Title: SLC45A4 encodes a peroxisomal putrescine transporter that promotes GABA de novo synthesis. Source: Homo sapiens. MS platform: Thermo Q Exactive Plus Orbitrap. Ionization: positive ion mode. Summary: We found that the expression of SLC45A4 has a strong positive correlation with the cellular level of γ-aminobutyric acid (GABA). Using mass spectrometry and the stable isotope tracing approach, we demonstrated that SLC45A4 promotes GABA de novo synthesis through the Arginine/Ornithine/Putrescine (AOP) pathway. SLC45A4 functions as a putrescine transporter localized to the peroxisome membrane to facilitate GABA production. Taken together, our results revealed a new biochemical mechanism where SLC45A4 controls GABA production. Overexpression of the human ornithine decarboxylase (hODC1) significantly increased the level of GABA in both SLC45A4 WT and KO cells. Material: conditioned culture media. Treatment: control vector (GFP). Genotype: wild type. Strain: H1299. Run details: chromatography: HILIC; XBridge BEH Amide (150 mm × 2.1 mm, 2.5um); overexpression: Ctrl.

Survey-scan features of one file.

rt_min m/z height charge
5.87 269.019 9.7e4 -
5.87 574.912 9.2e4 -
5.87 301.041 8.3e4 -
5.87 260.044 6.7e4 -
5.87 573.936 6.5e4 -
5.88 78.119 8.8e4 -
5.88 143.118 6.6e4 -
5.88 192.123 4.8e4 -
5.88 253.175 4.5e4 -
5.88 130.061 5.6e4 -
5.88 143.057 4.5e4 -
5.89 147.162 1.7e5 -
5.89 160.181 1.4e5 -
5.89 553.117 9.3e4 -
5.89 575.099 8.2e4 -
5.89 538.881 5.3e4 -
5.89 401.207 1.5e5 -
5.89 588.959 9.7e4 -
5.89 332.982 6.7e4 -
5.89 559.124 5.9e4 -
5.89 406.280 5.5e4 -
5.89 375.030 4.9e4 -
5.89 96.056 4.8e4 -
5.89 323.197 4.7e4 -
5.90 201.997 1.0e5 -
5.90 376.988 6.7e4 -
5.90 504.338 6.4e4 -
5.90 348.157 6.1e4 -
5.90 267.181 5.7e4 -
5.90 284.164 1.2e5 -
5.90 75.101 5.7e4 -
5.90 169.127 5.3e4 -
5.90 142.134 5.2e4 -
5.91 715.304 1.1e5 -
5.91 384.264 4.6e4 -
5.91 281.056 1.8e5 -
5.91 537.144 1.7e5 -
5.91 462.118 1.6e5 -
5.91 500.191 1.6e5 -
5.91 737.286 1.5e5 1
5.91 753.255 1.1e5 -
5.91 242.023 9.7e4 -
5.91 222.113 7.0e4 -
5.91 416.286 6.3e4 -
5.91 606.370 6.3e4 -
5.91 74.061 6.0e4 -
5.91 325.197 5.8e4 -
5.92 318.080 2.9e5 -
5.92 354.170 2.6e5 -
5.92 283.144 2.3e5 -
5.92 358.208 1.1e5 -
5.92 258.065 1.1e5 -
5.92 416.249 8.3e4 -
5.92 775.239 6.6e4 -
5.92 348.112 6.2e4 -
5.92 256.133 5.8e4 -
5.92 141.066 5.0e4 -
5.92 457.304 4.9e4 -
5.92 282.191 4.8e4 -
5.92 202.144 4.7e4 -
5.92 148.172 4.6e4 -
5.92 595.932 4.5e4 -
5.93 240.105 2.9e5 -
5.93 275.047 1.2e5 -
5.93 146.081 6.6e4 -
5.93 218.034 6.1e4 -
5.93 538.119 5.5e4 -
5.93 294.207 5.4e4 -
5.93 159.113 5.1e4 -
5.93 238.165 5.1e4 -
5.93 197.122 5.1e4 -
5.93 139.050 1.8e5 -
5.93 221.140 1.7e5 -
5.93 113.108 1.4e5 -
5.93 201.026 6.6e4 -
5.93 317.008 6.4e4 -
5.93 359.056 6.1e4 -
5.93 313.154 5.9e4 -
5.93 157.050 5.6e4 -
5.93 474.292 5.0e4 -
5.93 226.165 4.7e4 -
5.93 194.154 4.6e4 -
5.94 537.879 2.5e5 -
5.94 336.052 2.1e5 -
5.94 552.911 1.8e5 -
5.94 392.172 1.1e5 -
5.94 237.091 1.0e5 -
5.94 327.133 8.4e4 -
5.94 396.166 7.8e4 -
5.94 351.213 7.4e4 -
5.94 146.118 6.7e4 -
5.94 550.912 6.3e4 -
5.94 535.883 6.1e4 -
5.94 398.970 6.0e4 -
5.94 459.102 5.8e4 -
5.94 223.154 5.8e4 -
5.94 161.165 5.6e4 -
5.94 139.087 5.3e4 -
5.94 305.158 5.0e4 -
5.94 117.091 4.6e4 -
5.94 158.097 4.4e4 -
5.94 131.118 2.8e5 -
5.94 569.937 2.4e5 -
5.94 446.143 1.9e5 -
5.94 382.139 1.7e5 -
5.94 591.938 1.7e5 -
5.94 578.906 1.6e5 -
5.94 224.128 1.6e5 -
5.94 610.932 1.2e5 -
5.94 490.270 9.7e4 -
5.94 521.170 8.8e4 -
5.94 259.073 8.3e4 -
5.94 276.913 5.7e4 -
5.94 158.067 5.4e4 -
5.94 438.379 5.3e4 -
5.94 168.102 5.2e4 -
5.94 337.074 5.2e4 -
5.94 636.417 4.7e4 -
5.95 198.098 1.1e5 -
5.95 338.048 9.6e4 -
5.95 335.182 9.2e4 -
5.95 501.183 7.7e4 -
5.95 518.317 7.2e4 -
5.95 221.079 6.8e4 -
5.95 207.159 6.4e4 -
5.95 342.213 6.1e4 -
5.95 96.056 5.4e4 -
5.95 430.265 4.9e4 -
5.95 107.071 4.5e4 -
5.95 185.165 4.5e4 -
5.95 235.118 5.4e4 -
5.95 133.152 4.9e4 -
5.95 386.239 4.6e4 -
5.96 295.026 2.1e5 -
5.96 152.071 7.5e4 -
5.96 264.087 7.1e4 -
5.96 350.149 6.9e4 -
5.96 111.067 6.9e4 -
5.96 361.014 6.5e4 -
5.96 272.171 5.7e4 -
5.96 158.118 5.1e4 -
5.96 84.056 4.9e4 -
5.96 141.102 4.8e4 -
5.96 147.171 4.5e4 -
5.96 245.234 1.1e5 -
5.96 253.128 7.7e4 -
5.96 460.276 5.2e4 -
5.96 196.023 4.9e4 -
5.97 141.041 1.4e5 -
5.97 162.113 1.3e5 -
5.97 146.981 6.9e4 -
5.97 284.186 5.0e4 -
5.97 140.046 4.9e4 -
5.97 446.260 4.8e4 -
5.97 227.089 4.8e4 -
5.97 226.144 4.5e4 -
5.98 234.170 9.7e4 -
5.98 339.060 8.5e4 -
5.98 253.045 8.0e4 -
5.98 188.128 5.1e4 -
5.98 227.139 4.9e4 -
5.98 270.155 1.6e5 -
5.98 263.061 1.4e5 -
5.98 145.097 6.1e4 -
5.98 297.217 5.2e4 -
5.98 155.118 4.6e4 -
5.99 144.041 2.4e5 -
5.99 320.066 1.4e5 -
5.99 111.017 8.3e4 -
5.99 116.107 8.1e4 -
5.99 131.071 7.0e4 -
5.99 518.318 5.9e4 -
5.99 140.082 4.5e4 -
6.00 203.053 2.8e5 -
6.00 301.021 5.2e4 -
6.00 438.380 4.5e4 -
6.00 257.179 7.0e4 -
6.00 194.998 6.0e4 -
6.00 134.118 5.9e4 -
6.00 93.022 5.3e4 -
6.00 230.248 4.6e4 -
6.01 229.987 5.1e4 -
6.01 140.057 4.4e4 -
6.01 183.052 7.3e4 -
6.01 550.912 5.8e4 -
6.01 120.056 4.8e4 -
6.01 244.191 4.8e4 -
6.01 430.266 4.4e4 -
6.02 257.100 2.1e5 -
6.02 157.170 7.4e4 -
6.02 180.087 5.5e4 -
6.02 540.331 4.8e4 -
6.02 120.102 4.7e4 -
6.02 209.048 4.4e4 -
6.02 214.988 1.4e5 -
6.02 573.936 5.7e4 -
6.02 124.024 4.5e4 -
6.02 256.014 4.4e4 -
6.03 178.023 5.5e4 -
6.04 90.056 8.0e4 -
